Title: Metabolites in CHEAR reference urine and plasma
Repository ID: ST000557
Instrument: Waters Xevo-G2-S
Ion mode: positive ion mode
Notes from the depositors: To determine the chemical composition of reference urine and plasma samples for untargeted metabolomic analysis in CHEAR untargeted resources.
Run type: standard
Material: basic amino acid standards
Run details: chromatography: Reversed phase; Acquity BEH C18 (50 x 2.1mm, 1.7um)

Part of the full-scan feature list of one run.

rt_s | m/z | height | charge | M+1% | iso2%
110 | 556.054 | 5.3e2 | - | - | -
110 | 559.286 | 4.7e2 | - | - | -
110 | 574.082 | 4.7e2 | - | - | -
110 | 650.652 | 4.3e2 | - | - | -
110 | 169.083 | 3.9e2 | - | - | -
110 | 799.145 | 3.8e2 | - | - | -
110 | 773.175 | 3.7e2 | - | - | -
110 | 559.270 | 3.3e2 | - | - | -
112 | 278.527 | 1.2e3 | - | - | -
112 | 273.037 | 1.2e3 | - | - | -
112 | 194.526 | 8.7e2 | - | - | -
112 | 830.101 | 7.3e2 | - | - | -
112 | 666.600 | 6.2e2 | - | - | -
112 | 829.115 | 4.9e2 | - | - | -
112 | 280.059 | 4.6e2 | - | - | -
112 | 254.995 | 3.5e2 | - | - | -
113 | 830.126 | 5.1e2 | - | - | -
113 | 533.097 | 3.0e2 | - | - | -
114 | 574.045 | 8.8e2 | - | - | -
114 | 184.035 | 8.6e2 | - | - | -
114 | 600.077 | 7.4e2 | - | - | -
114 | 530.083 | 5.9e2 | - | - | -
114 | 194.110 | 4.3e2 | - | - | -
115 | 255.008 | 1.1e3 | - | - | -
115 | 792.152 | 6.6e2 | - | - | -
115 | 547.088 | 6.0e2 | - | - | -
115 | 278.536 | 5.6e2 | - | - | -
115 | 372.079 | 5.5e2 | - | - | -
115 | 582.062 | 3.7e2 | - | - | -
115 | 280.020 | 2.3e2 | - | - | -
116 | 597.074 | 1.6e3 | - | - | -
116 | 182.987 | 9.1e2 | - | - | -
117 | 171.104 | 1.1e3 | - | - | -
117 | 184.030 | 7.9e2 | - | - | -
117 | 569.075 | 6.5e2 | - | - | -
117 | 195.522 | 5.9e2 | - | - | -
117 | 390.056 | 4.2e2 | - | - | -
117 | 390.026 | 3.5e2 | - | - | -
117 | 186.981 | 2.6e2 | - | - | -
118 | 235.065 | 8.7e2 | - | - | -
118 | 1133.525 | 7.8e2 | - | - | -
118 | 156.088 | 4.9e2 | - | - | -
118 | 196.513 | 4.3e2 | - | - | -
119 | 558.307 | 1.5e3 | - | - | -
119 | 186.956 | 1.2e3 | - | - | -
119 | 525.108 | 1.0e3 | - | - | -
119 | 238.074 | 8.5e2 | - | - | -
119 | 579.273 | 7.9e2 | - | - | -
119 | 290.000 | 5.6e2 | - | - | -
119 | 279.074 | 4.3e2 | - | - | -
119 | 776.118 | 3.5e2 | - | - | -
120 | 154.060 | 1.3e3 | - | - | -
120 | 175.030 | 8.3e2 | - | - | -
120 | 238.067 | 8.1e2 | - | - | -
120 | 273.031 | 7.4e2 | - | - | -
120 | 186.542 | 7.3e2 | - | - | -
120 | 221.052 | 6.8e2 | - | - | -
120 | 390.036 | 5.1e2 | - | - | -
120 | 197.112 | 5.0e2 | - | - | -
120 | 547.096 | 4.2e2 | - | - | -
120 | 302.041 | 3.0e2 | - | - | -
121 | 237.083 | 1.6e3 | - | - | -
121 | 1133.458 | 4.3e2 | - | - | -
121 | 269.982 | 4.2e2 | - | - | -
121 | 830.083 | 3.3e2 | - | - | -
121 | 1149.467 | 3.1e2 | - | - | -
122 | 754.205 | 6.9e2 | - | - | -
122 | 1111.440 | 6.4e2 | 1 | 47 | -
122 | 178.123 | 5.5e2 | - | - | -
122 | 237.011 | 4.4e2 | - | - | -
123 | 255.009 | 1.5e3 | - | - | -
123 | 157.094 | 1.0e3 | - | - | -
123 | 503.134 | 7.2e2 | - | - | -
123 | 598.053 | 5.0e2 | - | - | -
123 | 388.033 | 4.9e2 | - | - | -
123 | 372.087 | 3.2e2 | - | - | -
124 | 1112.485 | 8.2e2 | - | - | -
124 | 390.047 | 7.7e2 | - | - | -
124 | 579.286 | 7.0e2 | - | - | -
124 | 186.536 | 6.8e2 | - | - | -
124 | 525.122 | 6.4e2 | - | - | -
124 | 139.993 | 5.9e2 | - | - | -
124 | 556.123 | 5.7e2 | - | - | -
124 | 146.060 | 4.5e2 | - | - | -
124 | 204.529 | 3.5e2 | - | - | -
124 | 195.547 | 3.4e2 | - | - | -
124 | 391.087 | 3.3e2 | - | - | -
124 | 191.047 | 3.1e2 | - | - | -
124 | 194.524 | 3.0e2 | - | - | -
125 | 296.041 | 1.7e3 | - | - | -
125 | 501.124 | 1.2e3 | - | - | -
125 | 238.036 | 7.4e2 | - | - | -
125 | 1113.602 | 6.3e2 | - | - | -
125 | 1133.579 | 5.6e2 | - | - | -
125 | 1134.499 | 4.9e2 | - | - | -
125 | 390.076 | 4.9e2 | - | - | -
125 | 158.945 | 4.1e2 | - | - | -
125 | 556.353 | 4.0e2 | - | - | -
125 | 559.300 | 3.8e2 | - | - | -
125 | 580.258 | 3.8e2 | - | - | -
125 | 175.019 | 3.7e2 | - | - | -
125 | 159.960 | 3.3e2 | - | - | -
125 | 254.038 | 2.4e2 | - | - | -
126 | 154.067 | 1.2e3 | - | - | -
126 | 194.116 | 1.2e3 | - | - | -
126 | 271.054 | 1.1e3 | - | - | -
126 | 297.613 | 5.9e2 | - | - | -
127 | 279.106 | 1.5e3 | - | - | -
127 | 141.959 | 9.1e2 | - | - | -
127 | 257.010 | 4.9e2 | - | - | -
127 | 144.993 | 4.3e2 | - | - | -
127 | 125.973 | 3.7e2 | - | - | -
127 | 271.012 | 3.4e2 | - | - | -
127 | 1114.545 | 2.8e2 | - | - | -
127 | 194.521 | 2.8e2 | - | - | -
127 | 1135.528 | 2.8e2 | - | - | -
127 | 569.049 | 2.3e2 | - | - | -
128 | 102.034 | 6.9e2 | - | - | -
128 | 1112.466 | 6.6e2 | - | - | -
128 | 111.018 | 4.6e2 | - | - | -
128 | 376.933 | 3.5e2 | - | - | -
128 | 196.511 | 2.6e2 | - | - | -
129 | 157.087 | 1.3e3 | - | - | -
129 | 578.216 | 7.2e2 | - | - | -
129 | 186.539 | 6.8e2 | - | - | -
129 | 159.968 | 5.6e2 | - | - | -
129 | 195.520 | 5.3e2 | - | - | -
129 | 176.952 | 4.8e2 | - | - | -
129 | 171.149 | 3.8e2 | - | - | -
129 | 156.967 | 3.6e2 | - | - | -
129 | 170.078 | 1.6e2 | - | - | -
130 | 501.109 | 1.6e3 | - | - | -
130 | 556.183 | 1.5e3 | - | - | -
130 | 579.251 | 1.2e3 | - | - | -
130 | 579.273 | 1.2e3 | - | - | -
130 | 157.082 | 1.0e3 | - | - | -
130 | 312.005 | 9.6e2 | - | - | -
130 | 296.019 | 7.7e2 | - | - | -
130 | 1134.522 | 6.5e2 | - | - | -
130 | 556.100 | 4.7e2 | - | - | -
130 | 579.226 | 4.5e2 | - | - | -
130 | 547.087 | 4.3e2 | - | - | -
130 | 176.973 | 4.1e2 | - | - | -
130 | 254.984 | 3.9e2 | - | - | -
130 | 392.035 | 3.8e2 | - | - | -
130 | 1114.531 | 3.4e2 | - | - | -
130 | 397.182 | 3.0e2 | - | - | -
130 | 176.957 | 2.9e2 | - | - | -
130 | 186.020 | 2.5e2 | - | - | -
131 | 585.049 | 5.6e2 | - | - | -
131 | 156.082 | 4.9e2 | - | - | -
131 | 297.606 | 3.5e2 | - | - | -
131 | 351.969 | 3.3e2 | - | - | -
131 | 306.890 | 2.4e2 | - | - | -
131 | 350.952 | 2.1e2 | - | - | -
132 | 273.027 | 9.0e2 | - | - | -
132 | 174.955 | 5.2e2 | - | - | -
132 | 183.016 | 4.1e2 | - | - | -
132 | 276.043 | 3.4e2 | - | - | -
132 | 255.065 | 3.0e2 | - | - | -
132 | 288.915 | 2.6e2 | - | - | -
132 | 141.990 | 2.2e2 | - | - | -
133 | 236.938 | 5.7e2 | - | - | -
133 | 155.071 | 4.5e2 | - | - | -
133 | 585.061 | 4.1e2 | - | - | -
133 | 388.039 | 3.4e2 | - | - | -
133 | 99.513 | 2.8e2 | - | - | -
133 | 523.100 | 2.8e2 | - | - | -
133 | 271.994 | 2.6e2 | - | - | -
134 | 273.050 | 9.3e2 | - | - | -
134 | 154.061 | 6.3e2 | - | - | -
134 | 1113.492 | 6.1e2 | - | - | -
134 | 111.022 | 5.9e2 | - | - | -
134 | 558.314 | 5.9e2 | - | - | -
134 | 238.059 | 4.7e2 | - | - | -
134 | 391.074 | 3.8e2 | - | - | -
134 | 1114.565 | 3.8e2 | - | - | -
134 | 205.968 | 2.7e2 | - | - | -
134 | 600.246 | 2.7e2 | - | - | -
135 | 1112.595 | 1.6e3 | - | - | -
135 | 146.057 | 4.2e2 | - | - | -
135 | 138.990 | 3.7e2 | - | - | -
135 | 340.968 | 2.9e2 | - | - | -
135 | 237.008 | 2.8e2 | - | - | -
135 | 502.132 | 2.5e2 | - | - | -
137 | 252.017 | 7.8e2 | - | - | -
137 | 90.526 | 5.9e2 | - | - | -
137 | 1134.485 | 3.6e2 | - | - | -
137 | 137.962 | 2.2e2 | - | - | -
137 | 266.938 | 1.8e2 | - | - | -
137 | 381.977 | 1.8e2 | - | - | -
138 | 350.998 | 8.5e2 | - | - | -
138 | 269.987 | 5.9e2 | - | - | -
138 | 1134.567 | 4.7e2 | - | - | -
138 | 390.078 | 4.6e2 | - | - | -
138 | 293.850 | 4.4e2 | - | - | -
138 | 175.037 | 4.0e2 | - | - | -
138 | 236.040 | 3.9e2 | - | - | -
138 | 559.268 | 3.6e2 | - | - | -
138 | 594.239 | 3.3e2 | - | - | -
138 | 1135.550 | 3.2e2 | - | - | -
138 | 273.013 | 2.8e2 | - | - | -
138 | 143.985 | 2.5e2 | - | - | -
138 | 171.091 | 2.3e2 | - | - | -
138 | 205.965 | 2.3e2 | - | - | -
138 | 173.081 | 2.3e2 | - | - | -
139 | 501.119 | 1.2e3 | - | - | -
139 | 312.009 | 9.1e2 | - | - | -
139 | 171.101 | 6.9e2 | - | - | -
139 | 396.992 | 4.1e2 | - | - | -
139 | 184.996 | 3.8e2 | - | - | -
139 | 186.019 | 3.5e2 | - | - | -
139 | 118.067 | 1.8e2 | - | - | -
140 | 1111.467 | 1.3e3 | - | - | -
140 | 1112.484 | 9.6e2 | - | - | -
140 | 172.958 | 6.4e2 | - | - | -
140 | 111.018 | 5.2e2 | - | - | -
140 | 594.224 | 5.2e2 | - | - | -
140 | 184.991 | 4.9e2 | - | - | -
140 | 173.113 | 4.1e2 | - | - | -
140 | 259.039 | 3.5e2 | - | - | -
140 | 154.054 | 3.4e2 | - | - | -
140 | 125.970 | 2.9e2 | - | - | -
140 | 574.040 | 1.8e2 | - | - | -
141 | 143.998 | 1.1e3 | - | - | -
141 | 1133.507 | 9.7e2 | - | - | -
141 | 139.981 | 5.0e2 | - | - | -
141 | 141.986 | 4.3e2 | - | - | -
141 | 390.048 | 4.3e2 | - | - | -
141 | 578.196 | 3.0e2 | - | - | -
141 | 340.946 | 3.0e2 | - | - | -
141 | 96.960 | 2.7e2 | - | - | -
141 | 556.083 | 2.5e2 | - | - | -
142 | 194.119 | 1.4e3 | 1 | 17 | -
142 | 312.001 | 5.7e2 | - | - | -
142 | 139.993 | 5.7e2 | - | - | -
142 | 1149.489 | 3.7e2 | - | - | -
142 | 115.057 | 3.3e2 | - | - | -
142 | 297.033 | 3.1e2 | - | - | -
142 | 254.042 | 2.7e2 | - | - | -
142 | 597.088 | 2.7e2 | - | - | -
142 | 196.523 | 2.4e2 | - | - | -
142 | 271.980 | 2.1e2 | - | - | -
142 | 377.046 | 1.8e2 | - | - | -
143 | 255.011 | 1.3e3 | - | - | -
143 | 254.994 | 5.3e2 | - | - | -
143 | 1133.477 | 5.0e2 | - | - | -
143 | 156.966 | 3.6e2 | - | - | -
143 | 411.014 | 3.2e2 | - | - | -
143 | 569.095 | 3.0e2 | - | - | -
143 | 118.077 | 2.3e2 | - | - | -
144 | 141.958 | 6.4e2 | - | - | -
144 | 558.233 | 5.4e2 | - | - | -
144 | 195.522 | 5.0e2 | - | - | -
144 | 251.981 | 4.8e2 | - | - | -
144 | 278.521 | 4.7e2 | - | - | -
144 | 195.549 | 4.4e2 | - | - | -
144 | 148.977 | 4.0e2 | - | - | -
144 | 292.016 | 2.3e2 | - | - | -
145 | 238.048 | 9.0e2 | - | - | -
145 | 111.021 | 6.8e2 | - | - | -
145 | 311.990 | 3.6e2 | - | - | -
145 | 112.020 | 3.6e2 | - | - | -
145 | 222.110 | 3.5e2 | - | - | -
145 | 217.106 | 3.3e2 | - | - | -
145 | 195.516 | 2.3e2 | - | - | -
145 | 418.972 | 2.1e2 | - | - | -
145 | 559.083 | 1.5e2 | - | - | -
146 | 182.974 | 5.4e2 | - | - | -
146 | 158.005 | 3.9e2 | - | - | -
146 | 1114.519 | 2.8e2 | - | - | -
146 | 280.041 | 2.4e2 | - | - | -
147 | 390.072 | 5.3e2 | - | - | -
147 | 275.042 | 4.8e2 | - | - | -
147 | 253.037 | 3.6e2 | - | - | -
147 | 288.920 | 3.3e2 | - | - | -
147 | 266.941 | 2.9e2 | - | - | -
148 | 178.123 | 1.0e3 | - | - | -
148 | 501.100 | 9.0e2 | - | - | -
148 | 238.057 | 5.2e2 | - | - | -
148 | 598.082 | 2.1e2 | - | - | -
149 | 312.017 | 5.8e2 | - | - | -
149 | 104.109 | 4.0e2 | - | - | -
149 | 184.991 | 3.6e2 | - | - | -
149 | 176.955 | 3.2e2 | - | - | -
149 | 251.068 | 2.8e2 | - | - | -
149 | 191.521 | 2.7e2 | - | - | -
149 | 279.039 | 2.4e2 | - | - | -
150 | 186.541 | 6.6e2 | - | - | -
150 | 172.961 | 5.7e2 | - | - | -
150 | 273.053 | 5.0e2 | - | - | -
150 | 327.984 | 4.9e2 | - | - | -
151 | 275.052 | 9.7e2 | - | - | -
151 | 280.097 | 4.6e2 | - | - | -
151 | 391.069 | 3.3e2 | - | - | -
151 | 271.991 | 2.9e2 | - | - | -
151 | 388.048 | 2.9e2 | - | - | -
151 | 148.972 | 1.9e2 | - | - | -
152 | 582.096 | 5.0e2 | - | - | -
152 | 157.079 | 4.8e2 | - | - | -
152 | 170.115 | 3.7e2 | - | - | -
152 | 547.098 | 3.0e2 | - | - | -
154 | 144.002 | 7.9e2 | - | - | -
154 | 350.963 | 5.1e2 | - | - | -
154 | 205.969 | 2.5e2 | - | - | -
154 | 399.027 | 2.3e2 | - | - | -
154 | 575.249 | 2.2e2 | - | - | -
155 | 290.015 | 1.2e3 | - | - | -
155 | 1133.524 | 9.8e2 | 1 | 55 | -
155 | 351.983 | 3.7e2 | - | - | -
155 | 585.041 | 3.3e2 | - | - | -
155 | 177.967 | 3.0e2 | - | - | -
155 | 172.076 | 2.9e2 | - | - | -
155 | 155.070 | 2.8e2 | - | - | -
156 | 578.283 | 1.7e3 | 1 | 41 | -
156 | 279.101 | 1.5e3 | - | - | -
156 | 1134.553 | 5.6e2 | - | - | -
156 | 557.171 | 5.2e2 | - | - | -
156 | 1134.496 | 4.9e2 | - | - | -
156 | 303.876 | 4.8e2 | - | - | -
156 | 192.111 | 4.7e2 | - | - | -
156 | 557.198 | 4.4e2 | - | - | -
156 | 291.033 | 4.2e2 | - | - | -
156 | 1112.434 | 3.0e2 | - | - | -
156 | 269.969 | 2.6e2 | - | - | -
157 | 1113.567 | 8.9e2 | - | - | -
157 | 275.055 | 8.5e2 | - | - | -
157 | 557.213 | 7.4e2 | - | - | -
157 | 176.971 | 5.7e2 | - | - | -
157 | 237.019 | 4.9e2 | - | - | -
157 | 502.113 | 4.3e2 | - | - | -
157 | 194.524 | 3.7e2 | - | - | -
157 | 1149.493 | 3.0e2 | - | - | -
157 | 501.082 | 2.8e2 | - | - | -
158 | 372.069 | 6.7e2 | - | - | -
158 | 128.062 | 4.7e2 | - | - | -
158 | 1111.404 | 4.6e2 | - | - | -
158 | 174.953 | 4.6e2 | - | - | -
158 | 130.163 | 3.9e2 | - | - | -
158 | 114.972 | 3.5e2 | - | - | -
158 | 303.894 | 3.4e2 | - | - | -
158 | 291.025 | 3.0e2 | - | - | -
158 | 556.040 | 3.0e2 | - | - | -
158 | 186.939 | 2.9e2 | - | - | -
158 | 600.247 | 2.8e2 | - | - | -
158 | 594.218 | 2.8e2 | - | - | -
159 | 236.939 | 8.1e2 | - | - | -
159 | 257.004 | 5.9e2 | - | - | -
159 | 170.134 | 4.7e2 | - | - | -
159 | 1113.501 | 4.5e2 | - | - | -
159 | 184.031 | 3.9e2 | - | - | -
159 | 1114.540 | 3.8e2 | - | - | -
159 | 191.053 | 2.5e2 | - | - | -
159 | 195.540 | 2.3e2 | - | - | -
160 | 157.088 | 9.8e2 | - | - | -
160 | 186.534 | 7.2e2 | - | - | -
160 | 195.526 | 6.5e2 | - | - | -
160 | 597.081 | 4.9e2 | - | - | -
160 | 171.094 | 3.5e2 | - | - | -
160 | 1150.489 | 3.3e2 | - | - | -
160 | 145.065 | 3.0e2 | - | - | -
160 | 137.960 | 2.8e2 | - | - | -
160 | 195.034 | 2.6e2 | - | - | -
160 | 182.518 | 2.4e2 | - | - | -
160 | 236.035 | 2.4e2 | - | - | -
160 | 125.965 | 2.3e2 | - | - | -
161 | 579.270 | 1.3e3 | - | - | -
161 | 351.003 | 6.0e2 | - | - | -
161 | 224.129 | 3.8e2 | - | - | -
161 | 251.051 | 3.5e2 | - | - | -
161 | 205.961 | 3.3e2 | - | - | -
161 | 221.021 | 2.2e2 | - | - | -
162 | 556.197 | 1.4e3 | - | - | -
162 | 143.999 | 1.1e3 | - | - | -
162 | 125.978 | 9.7e2 | - | - | -
162 | 259.028 | 8.4e2 | - | - | -
162 | 280.049 | 8.1e2 | - | - | -
162 | 236.068 | 4.3e2 | - | - | -
162 | 236.083 | 3.5e2 | - | - | -
162 | 303.879 | 3.0e2 | - | - | -
162 | 275.037 | 2.9e2 | - | - | -
162 | 156.966 | 2.9e2 | - | - | -
162 | 391.062 | 2.8e2 | - | - | -
162 | 302.033 | 2.7e2 | - | - | -
163 | 1111.475 | 1.4e3 | - | - | -
163 | 556.168 | 1.0e3 | - | - | -
163 | 280.076 | 7.6e2 | - | - | -
163 | 501.100 | 5.9e2 | - | - | -
163 | 184.036 | 5.5e2 | - | - | -
163 | 578.198 | 5.1e2 | - | - | -
163 | 271.016 | 4.8e2 | - | - | -
163 | 594.239 | 4.4e2 | - | - | -
163 | 168.083 | 4.0e2 | - | - | -
163 | 115.052 | 3.7e2 | - | - | -
163 | 397.199 | 3.2e2 | - | - | -
163 | 194.020 | 2.7e2 | - | - | -
163 | 311.987 | 2.5e2 | - | - | -
164 | 184.983 | 7.0e2 | - | - | -
164 | 303.889 | 4.5e2 | - | - | -
164 | 104.105 | 4.4e2 | - | - | -
